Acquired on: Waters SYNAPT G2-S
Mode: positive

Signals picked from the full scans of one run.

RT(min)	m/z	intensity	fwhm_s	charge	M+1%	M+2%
1.24	183.0963	5.7e2	11	-	-	-
1.24	894.6799	5.6e2	25	-	-	-
1.24	817.6505	5.4e2	19	-	-	-
1.26	895.6930	1.3e3	9	-	-	-
1.26	603.5392	6.5e2	25	-	-	-
1.26	136.9315	5.6e2	25	-	-	-
1.26	869.6757	5.1e2	21	1	59	-
1.29	136.0867	7.2e2	12	-	-	-
1.29	457.2571	6.3e2	19	-	-	-
1.29	161.1305	4.9e2	8	-	-	-
1.31	329.2087	1.1e3	10	-	-	-
1.31	603.5217	9.3e2	22	-	-	-
1.31	702.4930	5.8e2	43	-	-	-
1.33	250.1169	8.2e2	15	-	-	-
1.33	483.3647	6.7e2	29	-	-	-
1.33	551.4871	6.2e2	17	-	-	-
1.34	186.8994	5.3e2	20	-	-	-
1.36	381.1771	7.5e2	19	-	-	-
1.36	637.4663	7.2e2	20	-	-	-
1.36	381.2473	6.6e2	43	-	-	-
1.36	919.6966	6.5e2	29	1	84	-
1.36	555.3483	6.0e2	7	-	-	-
1.36	576.5017	5.2e2	90	-	-	-
1.36	439.3395	5.1e2	27	-	-	-
1.38	373.1873	7.1e2	14	-	-	-
1.38	411.1384	7.0e2	58	-	-	-
1.38	913.7185	6.4e2	47	-	-	-
1.38	365.2661	5.4e2	36	-	-	-
1.38	282.9038	5.3e2	56	-	-	-
1.40	539.3956	1.9e3	18	-	-	-
1.40	613.0525	8.3e2	55	-	-	-
1.41	869.6894	1.1e3	15	-	-	-
1.41	556.3730	6.5e2	11	-	-	-
1.41	658.4751	5.4e2	22	-	-	-
1.41	622.4907	5.4e2	29	-	-	-
1.41	840.6275	5.4e2	35	-	-	-
1.41	923.7229	5.1e2	8	-	-	-
1.41	789.6185	5.0e2	11	-	-	-
1.47	326.2114	9.3e2	28	-	-	-
1.47	570.4147	7.0e2	10	-	-	-
1.47	841.6456	6.7e2	6	-	-	-
1.47	371.2252	6.7e2	34	-	-	-
1.47	663.4558	5.9e2	21	-	-	-
1.47	430.3900	5.8e2	11	-	-	-
1.47	457.2924	5.4e2	8	-	-	-
1.47	149.1325	5.0e2	30	-	-	-
1.47	917.7017	4.9e2	7	-	-	-
1.47	183.0949	4.8e2	26	-	-	-
1.48	467.3707	7.1e2	29	-	-	-
1.48	752.5797	6.7e2	27	-	-	-
1.48	719.5203	5.7e2	12	-	-	-
1.48	337.1026	5.7e2	40	-	-	-
1.50	365.2026	1.3e3	101	-	-	-
1.50	537.4835	1.1e3	75	-	-	-
1.50	442.2985	8.1e2	50	-	-	-
1.50	455.3098	6.3e2	9	-	-	-
1.50	517.4094	6.3e2	12	-	-	-
1.50	579.5309	6.0e2	16	-	-	-
1.50	427.3001	5.5e2	45	-	-	-
1.52	414.2721	9.5e2	9	-	-	-
1.52	894.7013	9.4e2	51	-	-	-
1.52	614.4369	8.0e2	12	-	-	-
1.52	395.1622	6.3e2	19	-	-	-
1.52	911.6859	5.0e2	14	-	-	-
1.53	335.1232	9.7e2	14	-	-	-
1.53	658.4654	7.2e2	55	-	-	-
1.53	203.1430	5.4e2	25	-	-	-
1.53	912.7051	5.0e2	17	-	-	-
1.53	293.1792	4.9e2	13	-	-	-
1.55	72.9368	1.9e3	74	-	-	-
1.55	230.8889	1.1e3	41	-	-	-
1.55	199.1813	9.7e2	12	-	-	-
1.55	922.7236	6.3e2	87	-	-	-
1.55	885.6810	4.8e2	24	-	-	-
1.57	897.6950	6.9e2	26	-	-	-
1.57	896.6913	6.8e2	18	-	-	-
1.57	394.2989	6.6e2	15	-	-	-
1.57	459.2695	5.5e2	7	-	-	-
1.57	891.6788	5.3e2	10	-	-	-
1.60	137.9874	1.0e3	51	-	-	-
1.60	329.2106	8.4e2	17	-	-	-
1.60	271.2618	7.2e2	28	-	-	-
1.62	919.7097	8.9e2	11	-	-	-
1.62	414.2663	8.8e2	25	-	-	-
1.62	663.4454	8.1e2	30	-	-	-
1.62	220.1808	6.4e2	19	-	-	-
1.62	509.4482	6.1e2	35	-	-	-
1.64	895.7336	1.1e3	15	-	-	-
1.64	409.2750	9.2e2	9	-	-	-
1.64	479.2751	8.1e2	13	-	-	-
1.64	537.4893	8.0e2	10	-	-	-
1.64	897.7439	7.7e2	19	-	-	-
1.64	909.7001	7.1e2	7	-	-	-
1.64	270.2780	5.7e2	30	-	-	-
1.65	597.0713	8.1e2	4	-	-	-
1.65	869.7027	7.9e2	28	-	-	-
1.65	867.6815	7.5e2	36	-	-	-
1.65	381.1750	7.1e2	11	-	-	-
1.67	179.1076	7.5e2	4	-	-	-
1.67	911.7127	7.1e2	41	-	-	-
